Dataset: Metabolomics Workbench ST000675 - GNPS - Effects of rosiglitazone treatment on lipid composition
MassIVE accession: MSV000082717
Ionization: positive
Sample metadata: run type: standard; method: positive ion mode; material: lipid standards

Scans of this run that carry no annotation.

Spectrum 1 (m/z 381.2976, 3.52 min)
381.299 100
172.942 35
260.960 29
320.990 20
214.989 12
320.927 10
233.009 8
363.042 6
318.923 5
200.976 5
276.987 5
215.031 5
254.151 5
154.934 5
211.107 4
188.974 4
240.984 3
233.042 3
216.974 3
130.932 3
278.971 2
260.927 2
258.982 2
256.973 2
234.971 2
216.931 2
216.948 2
214.948 2

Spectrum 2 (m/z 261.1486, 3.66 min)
98.976 100
159.032 36
99.979 30
140.002 28
261.146 28
141.008 24
158.996 22
160.035 21
159.999 19
200.963 16
201.054 15
140.966 13
201.001 13
201.024 9
140.989 8
54.989 8
201.069 7
141.041 7
219.905 6
200.069 5
177.059 5
96.961 5
128.953 4
159.009 4
101.952 4
200.940 4
175.926 3
156.937 3

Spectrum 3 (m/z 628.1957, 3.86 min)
371.101 100
355.070 93
628.196 72
445.120 27
223.063 24
266.999 24
281.051 22
341.018 19
429.087 15
207.033 9
593.153 8
297.083 6
611.170 5
241.074 2
73.049 2

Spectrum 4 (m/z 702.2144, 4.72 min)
702.214 100
355.071 67
371.101 58
429.088 46
445.120 43
341.018 34
281.052 22
223.064 14
266.999 14
667.175 13
297.081 11
207.032 4
519.138 3
315.093 3
149.045 2
221.080 2
147.067 2
503.104 1
324.983 1

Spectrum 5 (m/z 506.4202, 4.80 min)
506.417 100
88.114 93

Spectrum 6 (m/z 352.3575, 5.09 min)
352.358 100
279.094 16
335.282 3
74.099 3
201.045 2
310.181 2
59.063 2
149.024 1

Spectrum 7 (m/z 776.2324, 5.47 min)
776.234 100
355.070 37
371.102 36
429.091 21
445.121 20
281.051 17
341.018 15
741.195 15
503.109 14
266.999 6
223.063 5
297.083 5
519.142 5
415.038 3
389.115 3
207.033 2
221.083 1
147.065 1

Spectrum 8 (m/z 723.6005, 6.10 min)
723.600 100
664.523 36
540.529 18
510.533 3
516.517 2
510.509 2
717.631 2
516.485 2
717.584 1
664.570 1

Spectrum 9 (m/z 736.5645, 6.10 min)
736.564 100
534.525 11
707.021 8
516.516 6
294.284 3
469.805 2
645.029 2
516.497 1
678.449 1
378.268 1
264.267 1
696.487 1

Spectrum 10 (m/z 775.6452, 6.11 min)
717.591 100
184.073 24
775.643 14

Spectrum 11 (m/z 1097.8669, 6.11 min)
739.572 100
1097.865 59
680.498 20
556.510 7
740.573 4

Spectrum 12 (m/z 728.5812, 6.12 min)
717.595 100
680.501 42
556.502 35
728.578 28
184.073 24
534.514 3
718.594 3
119.089 2

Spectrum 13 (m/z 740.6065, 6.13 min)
681.502 100
557.509 59
680.499 12
556.506 11

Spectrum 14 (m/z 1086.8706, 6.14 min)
717.593 100
739.576 92
1086.863 62
184.073 18
680.490 10
740.580 10
717.625 6
728.575 5
718.603 5
1025.089 5
556.501 5

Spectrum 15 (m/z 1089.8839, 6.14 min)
1089.894 100
739.577 93
723.598 40
680.490 24
740.571 16
556.505 11
664.502 10
740.548 6
722.592 4
680.514 4
664.545 4
724.586 3
723.632 3

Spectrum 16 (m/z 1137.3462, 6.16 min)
1137.343 100
739.574 36
1106.350 32
739.601 29
680.499 23
740.573 13
1106.828 13
818.507 12
739.547 11
556.511 10
681.514 5
104.107 3
740.606 3
718.598 3
741.549 2

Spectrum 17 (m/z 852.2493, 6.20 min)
852.251 100
355.069 18
817.211 14
357.069 14
371.103 13
356.071 10
373.100 9
447.120 7
372.103 6
431.088 6
445.118 6
341.021 6
429.089 5
281.050 5
446.122 4
343.019 4
430.088 3
342.016 3
505.108 2
223.063 2
267.000 2
283.050 2
282.051 2
579.123 2
297.081 2
521.139 1
267.997 1
298.085 1

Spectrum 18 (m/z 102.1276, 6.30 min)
102.130 100
60.049 90
60.085 16
58.067 6
74.100 5

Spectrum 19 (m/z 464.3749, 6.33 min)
447.110 100
343.017 71
74.101 55
342.999 30
429.076 23
207.049 16
341.011 10

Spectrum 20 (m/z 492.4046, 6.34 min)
475.293 100
102.129 74
363.174 69
419.251 55
475.311 49
492.398 49
397.077 40
457.172 33
251.046 16
399.051 15
307.103 13
475.267 8
383.018 7
149.018 7
411.105 6
419.219 4
88.114 3
307.133 3

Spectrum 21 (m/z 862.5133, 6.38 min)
802.491 100
715.459 69
532.235 31
445.202 17
862.525 8
826.456 4
716.462 3
824.498 2

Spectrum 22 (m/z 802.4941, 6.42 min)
802.490 100
715.458 55
532.236 20
445.199 15
579.534 9
223.971 4
749.474 2
223.990 1

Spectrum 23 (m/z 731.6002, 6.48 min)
731.606 100
184.073 50

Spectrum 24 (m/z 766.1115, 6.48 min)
580.540 100
581.538 24
579.537 15

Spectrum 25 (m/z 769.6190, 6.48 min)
580.538 100
579.536 13
752.552 9

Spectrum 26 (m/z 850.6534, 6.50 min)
790.499 100
850.655 45
579.535 12
734.472 6
789.480 6
100.112 2

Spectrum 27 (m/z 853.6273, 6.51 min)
853.637 100
795.509 88
793.497 80
790.506 63
579.529 60
795.537 40
581.542 21
579.546 18
793.473 10
580.531 9
795.459 6
793.463 6
102.127 4

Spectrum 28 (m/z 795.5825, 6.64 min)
579.538 100
700.285 19
672.255 8
778.557 8
579.575 6
760.365 6
446.985 5
699.269 4
447.976 3
759.444 3
700.311 3
718.274 2

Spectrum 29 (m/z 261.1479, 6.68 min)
98.976 100
158.997 46
99.981 46
140.002 46
159.996 42
159.035 33
160.036 23
141.005 19
200.931 17
201.025 14
201.055 14
175.931 11
141.041 10
242.953 9
201.068 9
201.011 6
83.002 4
180.979 3

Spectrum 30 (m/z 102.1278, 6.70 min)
102.130 100
60.048 79
60.083 12
58.069 7
74.099 5
84.086 2
72.085 2

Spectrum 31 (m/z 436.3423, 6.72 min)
149.023 100
167.035 57
391.294 32
391.277 24
57.080 3

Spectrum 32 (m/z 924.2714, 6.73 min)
924.271 100
355.073 30
371.104 23
429.089 23
445.123 19
889.232 16
341.017 10
281.050 6
503.112 3
415.044 2
266.995 2
519.119 2
297.080 2
221.087 2
265.015 2
651.156 1
207.034 1
147.064 1
519.144 1
267.010 1
223.058 1

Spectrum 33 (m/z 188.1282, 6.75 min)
156.104 100
128.110 47
72.047 30
188.129 5
55.057 4
153.088 3

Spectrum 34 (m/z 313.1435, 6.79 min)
149.025 100
91.056 95
313.144 40
205.082 23
239.074 12
175.008 10
65.037 3

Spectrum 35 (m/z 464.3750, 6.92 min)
464.371 100
74.098 57
341.015 48
343.013 38
223.067 38
429.086 37
447.128 34
431.091 31
447.115 24
207.030 10
326.992 6
417.326 5
147.060 4
419.313 2
401.883 2

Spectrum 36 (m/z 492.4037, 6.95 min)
102.128 100
363.173 92
492.410 82
475.296 76
419.235 40
307.108 27
411.104 18
325.209 14
251.053 13
383.040 9
88.114 7
475.185 7
399.057 6
60.087 5
411.079 5
397.086 5
383.051 5
149.022 5
369.013 5
100.114 3
457.163 2

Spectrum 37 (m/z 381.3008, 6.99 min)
381.298 100
172.940 16
260.957 14
214.986 8
154.932 3
69.048 3

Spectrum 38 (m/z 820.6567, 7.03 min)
762.600 100
820.652 18
184.073 13

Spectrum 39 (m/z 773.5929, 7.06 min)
762.602 100
725.508 18
773.587 18
184.072 17
601.516 8
492.337 4
579.523 3
146.984 3

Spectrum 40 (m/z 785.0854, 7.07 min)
725.508 100
601.519 63
579.538 33
146.982 14
726.516 12
602.513 6
455.253 4

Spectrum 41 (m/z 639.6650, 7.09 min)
88.113 100
534.529 68
552.538 29
264.270 26
516.517 4
252.269 3
282.281 3

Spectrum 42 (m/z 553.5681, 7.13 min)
535.529 100
265.273 47
264.269 45
517.518 11
283.284 7
282.280 6
252.269 4
253.272 4
505.518 3

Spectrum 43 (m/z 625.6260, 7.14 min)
625.629 100
534.520 93
264.265 39
552.539 35
74.099 21
516.519 7
282.270 5
608.393 5
270.284 4
282.282 2

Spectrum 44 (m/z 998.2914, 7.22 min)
998.288 100
371.101 19
355.070 19
429.090 15
445.121 12
963.250 11
503.106 8
341.019 7
281.052 6
519.138 3
266.999 2
223.064 1
297.083 1
415.038 1
221.084 1
593.160 1
741.180 1
207.033 1
577.121 1

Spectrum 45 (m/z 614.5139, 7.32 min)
614.523 100
579.374 66
281.015 57
563.343 55
597.388 42
100.115 34
295.030 33
266.995 25
549.324 21
252.983 11
551.300 9
309.055 8
549.350 8
489.055 7
268.981 7
55.059 6
309.036 6
597.468 5
551.338 5
309.076 3
297.013 3
597.365 3
299.029 2
83.091 2
596.417 2
535.278 1
459.008 1

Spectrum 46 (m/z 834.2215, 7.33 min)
834.227 100
371.100 33
355.069 32
429.085 14
445.120 10
341.017 9
281.048 5
266.997 4
223.062 4
297.080 3
447.084 1
521.123 1
281.060 1
207.036 1
503.092 1

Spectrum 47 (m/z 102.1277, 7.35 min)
102.130 100
60.048 93
60.085 13
58.070 9
74.098 6

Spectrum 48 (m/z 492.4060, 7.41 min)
475.298 100
102.129 89
363.181 35
369.015 33
411.098 30
492.409 22
251.050 22
307.103 17
475.205 16
419.240 10
419.220 10
251.033 8
363.161 7

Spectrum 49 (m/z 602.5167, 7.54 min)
602.518 100
88.113 58
535.277 5
212.116 3

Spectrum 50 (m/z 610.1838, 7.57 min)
610.192 100
355.073 45
221.084 13
400.986 10
281.047 9
267.000 9
355.052 7

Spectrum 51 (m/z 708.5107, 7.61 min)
708.510 100
663.457 80
607.393 48
495.271 25
551.329 23
383.144 10
439.199 7
551.309 5
593.561 3
